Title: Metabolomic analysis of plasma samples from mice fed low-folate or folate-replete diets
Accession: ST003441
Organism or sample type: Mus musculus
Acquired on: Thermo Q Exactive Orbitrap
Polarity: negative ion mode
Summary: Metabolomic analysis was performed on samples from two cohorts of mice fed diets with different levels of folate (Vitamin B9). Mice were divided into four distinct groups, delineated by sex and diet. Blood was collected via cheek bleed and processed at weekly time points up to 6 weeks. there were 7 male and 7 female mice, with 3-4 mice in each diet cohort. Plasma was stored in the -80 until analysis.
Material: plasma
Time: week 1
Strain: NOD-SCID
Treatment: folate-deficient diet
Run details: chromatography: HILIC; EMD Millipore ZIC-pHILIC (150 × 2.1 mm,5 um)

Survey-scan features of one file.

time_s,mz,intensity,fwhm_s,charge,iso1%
5,94.981,3.1e6,12,-,-
14,91.022,7.9e5,12,-,-
20,94.981,3.2e6,11,-,-
31,94.981,3.2e6,5,-,-
31,91.022,8.1e5,102,-,-
44,94.981,3.2e6,6,-,-
65,94.981,3.3e6,38,-,-
78,94.981,3.2e6,6,-,-
87,94.981,3.2e6,18,-,-
90,297.085,1.9e6,9,2,33
91,296.086,2.7e6,9,2,29
91,465.305,2.4e6,14,1,32
93,484.306,1.7e6,9,1,27
93,278.226,1.1e6,7,2,44
93,534.303,6.5e5,10,1,27
93,736.524,5.1e5,14,1,50
94,654.306,3.0e6,9,1,31
94,857.526,2.3e6,28,-,-
94,945.362,1.5e6,9,1,56
94,557.460,1.4e6,12,1,44
94,627.503,1.0e6,10,1,48
94,559.476,9.6e5,10,1,43
94,282.281,7.0e5,13,-,-
94,626.275,6.4e5,10,1,31
94,555.444,5.9e5,16,1,46
96,312.291,1.5e6,10,1,23
96,429.375,6.7e5,14,1,36
96,762.514,5.8e5,28,-,-
97,866.562,7.1e6,17,1,49
97,894.593,1.8e6,22,-,-
97,858.529,1.3e6,28,-,-
97,892.577,1.0e6,15,1,62
97,840.547,7.8e5,16,1,50
98,885.556,1.4e7,31,1,51
98,818.561,1.3e7,21,1,45
98,842.563,1.0e7,16,1,44
98,844.577,5.0e6,18,-,-
98,870.593,4.5e6,26,-,-
98,331.265,2.1e6,13,1,22
98,883.541,1.7e6,25,1,53
98,816.545,1.0e6,16,-,-
98,860.544,6.1e5,22,-,-
98,697.485,5.7e5,16,-,-
98,93.621,5.1e5,16,-,-
99,309.281,7.4e6,14,1,22
99,307.265,4.3e6,14,1,27
99,355.265,1.1e6,13,-,-
99,295.264,9.2e5,13,-,-
99,311.296,9.0e5,16,1,27
99,339.201,8.7e5,16,-,-
99,337.312,7.3e5,13,-,-
99,833.524,5.6e5,24,-,-
99,746.516,4.9e5,22,1,60
101,283.265,4.7e7,16,1,21
101,327.234,4.6e7,13,1,25
101,305.249,1.1e7,14,-,-
101,329.249,6.3e6,14,1,23
101,311.169,2.8e6,14,1,19
101,325.185,2.6e6,16,1,18
101,265.148,2.5e6,10,1,10
101,297.154,1.6e6,11,-,-
101,848.604,1.3e6,50,-,-
101,895.596,1.1e6,16,1,52
102,281.249,2.5e8,15,1,20
102,301.218,6.2e6,11,1,25
102,298.944,2.2e6,8,-,-
102,845.581,2.0e6,24,-,-
102,90.954,6.6e5,14,-,-
102,255.127,5.7e5,16,-,-
102,817.548,5.1e5,16,-,-
102,297.281,4.9e5,15,-,-
102,763.566,4.8e5,16,-,-
103,279.234,2.6e8,14,1,20
103,303.234,3.7e7,14,1,20
103,280.265,4.4e6,22,1,14
103,269.249,2.5e6,15,1,19
103,871.597,2.2e6,25,1,52
103,821.579,2.1e6,38,1,35
103,123.902,1.2e6,37,-,-
103,275.202,1.0e6,9,-,-
103,447.135,5.7e5,13,-,-
103,293.213,5.5e5,14,-,-
103,388.156,5.0e5,18,-,-
103,70.314,4.8e5,15,-,-
104,255.233,2.8e8,15,1,17
104,277.218,4.2e7,13,1,18
104,374.246,9.0e6,18,1,24
104,846.594,5.4e6,41,1,55
104,267.233,3.1e6,14,1,25
104,306.253,2.4e6,14,1,14
104,299.260,1.3e6,16,-,-
104,278.249,1.1e6,18,-,-
104,265.218,5.8e5,14,-,-
105,253.218,1.4e8,14,1,18
105,344.155,7.0e6,11,1,18
105,241.218,3.9e6,11,1,16
105,251.202,2.4e6,11,1,19
105,249.186,1.7e6,10,-,-
105,239.202,7.2e5,13,-,-
105,239.060,6.7e5,13,-,-
105,152.996,6.4e5,6,-,-
105,319.229,5.9e5,15,-,-
105,223.029,5.7e5,11,-,-
106,227.202,4.5e7,13,1,15
106,225.187,1.3e7,10,1,15
106,237.186,6.4e6,10,1,15
106,237.150,4.4e6,9,1,17
106,297.244,2.4e6,14,1,22
106,235.171,2.3e6,10,1,19
106,295.229,1.7e6,11,1,20
106,265.157,5.9e5,8,-,-
106,247.171,5.5e5,13,-,-
106,873.610,5.2e5,23,-,-
108,223.171,6.9e6,9,1,16
108,291.125,2.3e6,14,-,-
108,291.070,1.0e6,8,-,-
108,859.539,9.9e5,28,-,-
108,213.186,8.6e5,11,-,-
108,291.037,6.6e5,9,-,-
108,98.398,6.5e5,21,-,-
108,195.176,5.2e5,7,-,-
109,199.171,7.6e6,10,1,14
109,887.566,3.2e6,31,-,-
109,241.182,3.1e6,10,1,14
109,271.228,2.8e6,13,1,21
109,269.212,1.7e6,14,1,19
109,221.155,1.2e6,11,-,-
109,461.268,9.1e5,28,-,-
109,267.197,8.3e5,9,-,-
109,861.557,7.8e5,26,1,55
109,248.081,6.5e5,11,-,-
109,630.340,6.2e5,24,-,-
110,239.166,3.3e6,9,1,15
110,195.139,1.5e6,9,-,-
110,313.239,8.3e5,17,-,-
110,211.171,5.7e5,11,-,-
111,584.359,2.0e7,28,1,29
111,197.155,2.2e6,8,1,21
111,385.224,1.7e6,11,-,-
111,215.166,1.1e6,9,-,-
111,481.237,9.7e5,24,-,-
111,251.166,7.7e5,13,-,-
112,628.329,5.3e6,24,1,39
112,437.269,4.4e6,28,-,-
112,606.344,3.5e6,24,1,35
112,193.091,2.5e6,8,-,-
112,480.311,2.5e6,23,-,-
112,457.237,2.4e6,23,1,26
112,459.253,2.2e6,23,-,-
112,524.279,2.1e6,22,1,31
112,213.150,1.9e6,7,1,14
112,185.155,1.7e6,9,1,11
112,888.572,1.3e6,26,-,-
112,619.292,1.0e6,17,1,33
112,152.996,9.1e5,17,-,-
112,522.358,8.3e5,30,1,39
112,483.253,6.5e5,21,-,-
112,570.343,5.5e5,20,-,-
112,608.358,4.8e5,23,-,-
113,580.328,3.0e7,24,1,30
113,582.344,1.6e7,25,1,33
113,604.327,1.3e7,24,1,36
113,409.237,1.1e7,23,1,23
113,435.253,6.2e6,24,1,26
113,463.284,1.2e6,26,-,-
113,243.197,1.1e6,11,-,-
113,253.145,1.1e6,13,-,-
113,542.327,9.1e5,24,1,37
113,183.139,8.2e5,8,-,-
113,495.330,5.4e5,26,1,33
114,433.237,7.9e6,22,1,24
114,169.124,3.5e6,9,1,14
114,500.279,2.7e6,20,1,29
114,478.295,1.2e6,21,1,29
114,460.259,1.1e6,25,-,-
114,226.145,1.0e6,8,-,-
114,193.124,8.9e5,8,-,-
114,602.311,5.8e5,22,-,-
114,484.259,5.4e5,20,1,46
114,407.221,5.3e5,18,-,-
114,468.250,5.0e5,23,-,-
116,476.279,2.3e6,18,1,23
116,481.314,6.8e5,23,1,16
116,578.312,5.1e5,23,1,38
116,488.279,5.0e5,23,1,36
117,157.124,1.7e7,7,1,11
117,165.041,3.2e6,8,-,-
117,518.326,1.5e6,22,1,29
117,554.312,1.4e6,22,1,35
117,438.272,1.0e6,29,-,-
117,187.134,7.6e5,11,-,-
117,270.208,6.8e5,8,-,-
117,359.191,6.4e5,9,1,35
117,185.119,6.3e5,10,-,-
117,180.019,5.4e5,24,-,-
117,149.010,5.1e5,9,-,-
117,492.310,5.1e5,29,-,-
118,171.139,1.4e7,13,1,11
118,452.279,2.8e6,21,1,27
118,167.108,1.9e6,8,1,11
